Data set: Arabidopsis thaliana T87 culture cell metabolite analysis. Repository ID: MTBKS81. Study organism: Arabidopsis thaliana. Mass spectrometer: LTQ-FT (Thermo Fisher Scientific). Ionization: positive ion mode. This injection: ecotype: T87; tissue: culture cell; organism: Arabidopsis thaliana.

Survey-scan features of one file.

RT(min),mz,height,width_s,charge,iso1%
15.89,617.729,2.1e4,6,2,61
15.89,1234.453,1.3e4,9,-,-
15.90,295.267,1.5e4,13,-,-
15.92,266.232,1.9e4,9,-,-
15.95,294.247,2.3e3,9,-,-
15.97,220.117,1.2e4,5,-,-
15.97,271.188,9.7e3,24,-,-
15.97,294.267,8.4e3,21,-,-
16.00,433.128,1.9e4,10,-,-
16.06,295.267,1.7e4,14,-,-
16.08,220.118,3.2e4,11,-,-
16.08,250.209,5.8e3,13,-,-
16.09,220.119,1.7e4,5,-,-
16.09,461.211,1.1e4,7,-,-
16.11,266.232,1.7e4,6,-,-
16.11,242.100,6.2e3,14,-,-
16.12,384.115,1.3e4,12,-,-
16.14,953.418,7.5e3,10,-,-
16.15,436.342,9.8e3,38,-,-
16.23,271.188,9.9e3,9,-,-
16.23,294.267,7.8e3,8,-,-
16.23,891.407,7.1e3,7,-,-
16.26,253.220,4.3e3,11,-,-
16.31,249.206,3.4e4,30,-,-
16.31,266.232,1.7e4,23,-,-
16.39,391.284,7.8e3,41,-,-
16.42,295.267,1.9e4,21,-,-
16.47,271.188,1.6e4,7,-,-
16.49,249.206,3.6e4,55,-,-
16.50,284.206,7.4e3,5,-,-
16.50,294.267,7.3e3,3,-,-
16.53,294.261,2.1e4,69,-,-
16.53,207.159,8.4e3,32,-,-
16.56,730.168,1.8e4,16,-,-
16.66,271.188,1.2e4,15,-,-
16.66,574.248,7.4e3,8,-,-
16.69,643.318,1.2e4,6,2,47
16.69,224.185,4.3e3,20,-,-
16.71,629.660,2.1e4,6,3,77
16.77,250.209,8.0e3,16,-,-
16.78,319.128,1.1e4,5,-,-
16.80,436.342,7.7e3,16,-,-
16.82,319.129,1.0e4,7,-,-
16.82,348.129,5.3e3,9,-,-
16.82,324.207,4.9e3,19,-,-
16.88,266.232,1.4e4,6,-,-
16.88,353.084,5.5e3,8,-,-
16.89,284.206,2.6e4,27,-,-
16.89,437.156,1.3e4,6,-,-
16.89,1117.373,9.0e3,5,-,-
16.89,223.448,5.4e3,8,-,-
16.93,717.381,1.2e4,4,-,-
16.93,294.274,2.7e3,8,-,-
16.97,403.198,1.1e4,7,-,-
17.02,563.294,9.8e3,6,-,-
17.02,250.209,6.6e3,16,-,-
17.04,266.232,2.1e4,21,-,-
17.05,271.188,1.2e4,9,-,-
17.11,391.284,1.0e4,26,-,-
17.19,294.255,3.2e3,20,-,-
17.21,252.217,2.5e4,71,-,-
17.21,271.188,9.9e3,8,-,-
17.21,436.343,9.4e3,14,-,-
17.26,1285.906,6.9e3,6,-,-
17.29,295.267,1.6e4,18,-,-
17.29,355.113,7.4e3,11,-,-
17.29,334.114,6.7e3,15,-,-
17.29,294.271,2.6e3,6,-,-
17.32,249.206,3.2e4,5,-,-
17.32,223.450,5.1e3,20,-,-
17.36,372.140,8.1e3,9,-,-
17.36,224.185,5.1e3,29,-,-
17.37,429.107,8.9e3,4,-,-
17.37,207.159,6.5e3,26,-,-
17.41,446.133,1.1e4,15,-,-
17.41,324.207,4.9e3,20,-,-
17.43,249.206,3.5e4,14,-,-
17.43,266.232,2.0e4,60,1,13
17.48,414.161,1.8e4,19,-,-
17.48,474.283,5.7e3,9,-,-
17.49,474.293,3.4e4,8,-,-
17.52,953.426,8.2e3,6,-,-
17.54,1277.564,1.2e4,6,-,-
17.54,1277.226,1.1e4,9,-,-
17.56,271.188,1.2e4,12,-,-
17.57,295.267,1.8e4,36,-,-
17.57,434.130,5.0e3,6,-,-
17.57,253.220,4.5e3,8,-,-
17.59,436.343,7.4e3,12,-,-
17.60,906.795,2.2e4,9,-,-
17.60,223.448,5.7e3,7,-,-
17.62,907.128,1.7e4,9,-,-
17.62,786.183,6.2e3,7,-,-
17.62,393.077,5.2e3,9,-,-
17.63,252.217,2.4e4,10,-,-
17.63,324.207,4.1e3,8,-,-
17.65,808.148,1.6e4,8,-,-
17.65,393.083,1.5e4,8,2,59
17.65,906.460,1.2e4,11,-,-
17.65,393.087,4.6e3,9,-,-
